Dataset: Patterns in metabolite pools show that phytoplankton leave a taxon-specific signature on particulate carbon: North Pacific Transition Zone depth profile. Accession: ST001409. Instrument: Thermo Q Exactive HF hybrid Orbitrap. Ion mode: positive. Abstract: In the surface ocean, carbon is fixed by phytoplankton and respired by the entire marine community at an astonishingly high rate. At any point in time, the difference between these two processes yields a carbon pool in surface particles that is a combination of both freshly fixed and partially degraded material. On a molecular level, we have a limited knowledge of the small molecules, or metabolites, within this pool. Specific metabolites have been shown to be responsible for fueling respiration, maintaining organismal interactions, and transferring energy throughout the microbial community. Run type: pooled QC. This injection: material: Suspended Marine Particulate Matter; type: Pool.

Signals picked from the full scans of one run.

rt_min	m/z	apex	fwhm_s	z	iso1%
11.98	231.124	4.0e4	13	-	-
11.98	96.081	4.0e4	13	-	-
11.98	166.086	3.9e4	71	-	-
11.98	149.071	3.9e4	19	-	-
11.98	170.092	3.9e4	57	-	-
11.98	150.113	3.9e4	86	-	-
11.98	134.118	3.8e4	78	-	-
11.98	179.093	3.6e4	75	-	-
11.98	155.118	3.6e4	6	-	-
11.98	175.098	3.5e4	72	-	-
11.98	167.118	3.4e4	19	-	-
11.98	205.109	3.0e4	15	-	-
12.00	232.119	4.1e4	97	-	-
12.00	156.139	3.7e4	42	-	-
12.00	266.124	3.1e4	10	-	-
12.00	182.060	3.1e4	8	-	-
12.00	240.050	3.1e4	14	-	-
12.01	238.052	1.1e5	13	-	-
12.01	150.066	3.2e4	36	-	-
12.03	180.062	2.2e5	14	-	-
12.03	165.009	1.1e5	34	-	-
12.03	152.036	1.1e5	62	-	-
12.03	221.088	8.5e4	15	-	-
12.06	74.061	1.8e5	197	-	-
12.07	166.083	8.8e4	49	-	-
12.07	216.063	6.0e4	8	-	-
12.09	178.098	3.3e4	50	-	-
12.10	190.098	4.2e4	75	-	-
12.10	119.084	4.0e4	73	-	-
12.10	246.156	3.7e4	7	-	-
12.10	221.897	3.6e4	33	-	-
12.12	145.076	3.5e4	48	-	-
12.12	110.009	3.3e4	38	-	-
12.13	148.106	3.2e4	83	-	-
12.15	63.058	7.3e4	73	-	-
12.15	239.985	5.4e4	64	-	-
12.15	456.885	3.9e4	45	-	-
12.16	115.051	3.2e4	30	-	-
12.18	239.128	3.1e4	11	-	-
12.19	237.987	1.3e5	215	-	-
12.19	162.113	3.2e4	13	-	-
12.21	221.023	9.9e4	216	-	-
12.21	176.103	6.6e4	10	-	-
12.21	159.077	5.6e4	10	-	-
12.21	144.113	5.6e4	27	-	-
12.21	216.086	4.0e4	114	-	-
12.21	91.095	3.4e4	54	-	-
12.22	195.121	4.5e4	95	-	-
12.22	158.154	4.3e4	87	-	-
12.22	223.987	4.3e4	75	-	-
12.22	276.093	3.9e4	96	-	-
12.24	175.071	1.2e5	10	-	-
12.24	190.050	3.9e4	78	-	-
12.24	249.185	3.0e4	22	-	-
12.25	86.097	4.1e4	73	-	-
12.27	127.070	3.7e4	34	-	-
12.27	458.883	3.7e4	36	-	-
12.27	440.996	3.4e4	7	-	-
12.30	167.107	3.3e4	21	-	-
12.31	169.097	3.1e4	34	-	-
12.31	214.975	3.0e4	12	-	-
12.33	348.071	2.1e5	13	-	-
12.33	416.052	8.7e4	10	-	-
12.33	137.071	5.8e4	133	-	-
12.34	285.145	1.2e5	12	2	33
12.34	135.067	4.6e4	164	-	-
12.34	350.017	3.5e4	21	-	-
12.34	326.925	3.3e4	20	-	-
12.34	384.221	3.2e4	46	-	-
12.34	628.908	3.2e4	15	-	-
12.34	208.039	3.1e4	21	-	-
12.36	139.098	7.2e4	67	-	-
12.38	112.076	4.7e4	222	-	-
12.38	166.086	3.7e4	5	-	-
12.38	156.138	3.5e4	6	-	-
12.38	177.055	3.5e4	99	-	-
12.38	223.021	3.2e4	24	-	-
12.39	354.940	8.3e4	115	-	-
12.39	112.051	6.9e4	146	-	-
12.39	251.985	3.6e4	157	-	-
12.41	213.094	5.8e4	31	-	-
12.42	102.055	1.3e5	9	-	-
12.42	83.015	7.3e4	70	-	-
12.42	92.071	6.1e4	156	-	-
12.42	171.076	5.8e4	9	-	-
12.42	313.176	5.4e4	129	-	-
12.42	206.078	3.6e4	12	-	-
12.42	105.074	3.1e4	28	-	-
12.42	175.098	3.0e4	13	-	-
12.44	252.083	2.2e5	6	1	14
12.44	259.031	8.9e4	10	-	-
12.44	292.063	4.4e4	10	-	-
12.44	88.051	4.3e4	134	-	-
12.44	187.108	3.9e4	54	-	-
12.44	227.522	3.8e4	45	-	-
12.44	523.896	3.7e4	58	-	-
12.44	136.062	3.2e4	15	-	-
12.45	211.056	8.0e4	9	-	-
12.45	336.096	4.9e4	6	-	-
12.45	357.026	3.4e4	6	-	-
